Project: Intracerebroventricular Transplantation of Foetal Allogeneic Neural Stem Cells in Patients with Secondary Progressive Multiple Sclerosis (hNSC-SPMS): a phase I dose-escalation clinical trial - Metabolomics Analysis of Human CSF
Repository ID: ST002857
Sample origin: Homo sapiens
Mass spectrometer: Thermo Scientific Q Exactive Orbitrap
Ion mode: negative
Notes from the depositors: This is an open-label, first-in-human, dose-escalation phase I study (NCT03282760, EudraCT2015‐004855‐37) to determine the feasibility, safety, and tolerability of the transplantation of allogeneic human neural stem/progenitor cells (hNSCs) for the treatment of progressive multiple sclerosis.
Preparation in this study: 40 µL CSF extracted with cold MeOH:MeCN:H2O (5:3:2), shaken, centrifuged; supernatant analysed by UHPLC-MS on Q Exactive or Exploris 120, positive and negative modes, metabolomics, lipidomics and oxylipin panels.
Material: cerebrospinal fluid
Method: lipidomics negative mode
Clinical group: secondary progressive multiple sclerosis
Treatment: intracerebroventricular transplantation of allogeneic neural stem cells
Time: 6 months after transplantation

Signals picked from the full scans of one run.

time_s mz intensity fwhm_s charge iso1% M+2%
182 695.1659 3.5e5 8 1 56 37
182 347.0113 3.2e5 5 1 20 14
182 522.3245 2.0e5 4 1 49 33
182 403.0925 1.3e5 8 1 27 -
182 437.0252 1.2e5 8 1 33 -
183 150.0080 7.2e5 5 - - -
183 151.0053 5.3e5 7 - - -
183 803.1069 2.0e5 20 - - -
183 805.1064 1.2e5 13 - - -
183 719.1498 4.3e5 8 1 73 78
183 729.1779 4.0e5 5 - - -
183 730.1774 3.1e5 5 1 72 40
183 743.1903 2.2e5 7 1 73 54
183 747.1693 1.6e5 6 1 75 28
184 731.0667 3.8e5 10 1 63 -
184 1284.2416 2.7e5 4 1 114 86
184 1283.2407 2.1e5 5 - - -
184 671.1000 5.7e6 9 1 59 45
184 707.0769 8.0e5 4 1 58 71
184 821.1168 1.6e5 14 - - -
184 583.0483 1.4e5 9 1 54 28
185 734.0957 3.9e5 5 1 63 49
185 596.1223 2.5e5 6 - - -
185 746.1691 2.1e5 6 - - -
185 684.1741 1.2e5 5 - - -
186 519.1038 4.5e5 8 1 42 -
186 669.1202 4.0e5 4 1 52 -
188 595.1016 2.1e6 8 1 51 36
188 505.0511 3.1e5 17 1 43 30
189 667.1420 1.2e5 8 1 60 -
189 535.0988 9.9e5 3 1 45 29
189 820.1880 2.1e5 3 1 76 51
189 793.1690 1.9e5 3 1 76 97
189 311.2959 1.4e5 4 1 23 -
189 803.1976 1.3e5 3 1 82 64
191 797.1273 1.3e5 7 1 75 80
193 803.1614 1.7e5 4 1 79 58
195 744.1410 1.8e6 10 - - -
195 745.1393 1.4e6 10 1 47 21
195 806.1355 1.5e5 7 1 79 64
195 893.1576 2.7e5 7 1 82 76
195 804.1074 1.5e5 21 - - -
196 533.1560 1.6e5 4 1 51 27
198 743.1923 3.3e5 6 1 63 48
199 683.1734 2.8e5 6 1 60 48
200 593.1230 3.0e6 6 1 54 37
200 719.1502 1.4e5 5 1 58 85
200 746.1696 1.2e5 4 1 76 54
204 236.9922 2.0e5 31 - - -
205 187.0093 1.6e5 29 - - -
208 473.3856 2.1e5 23 1 36 6
210 533.4069 2.8e5 20 - - -
226 701.5953 6.4e5 15 1 52 17
226 641.5733 1.9e5 13 1 53 16
226 677.5509 1.3e5 15 - - -
233 785.6714 1.3e5 18 - - -
259 389.3098 4.9e5 54 - - -
261 211.9464 1.6e5 61 - - -
261 390.3131 1.3e5 50 1 12 -
267 525.2500 2.0e5 64 - - -
268 209.9487 1.1e6 63 1 13 -
269 435.2029 7.6e5 68 - - -
269 411.1585 1.7e5 56 1 25 35
270 287.9947 2.3e5 61 - - -
270 477.2499 2.3e5 64 - - -
272 436.2064 2.0e5 66 - - -
282 192.9581 1.2e5 31 - - -
282 176.9804 1.2e5 31 1 12 44
282 202.9871 1.8e5 4 1 6 -
283 201.0252 3.0e6 5 1 11 15
283 217.0029 2.7e6 6 1 7 1
283 359.0154 2.9e5 3 1 21 13
283 343.0377 1.9e5 3 1 32 26
283 187.0094 1.5e5 6 1 13 15
283 236.9923 3.0e5 4 - - -
283 283.0291 2.2e5 3 1 13 13
283 299.0067 1.3e5 3 1 9 -
284 234.9758 7.0e5 28 1 5 38
284 141.0159 5.4e5 14 1 5 -
285 158.9746 3.4e5 36 1 3 3
289 521.0833 1.7e5 7 1 46 31
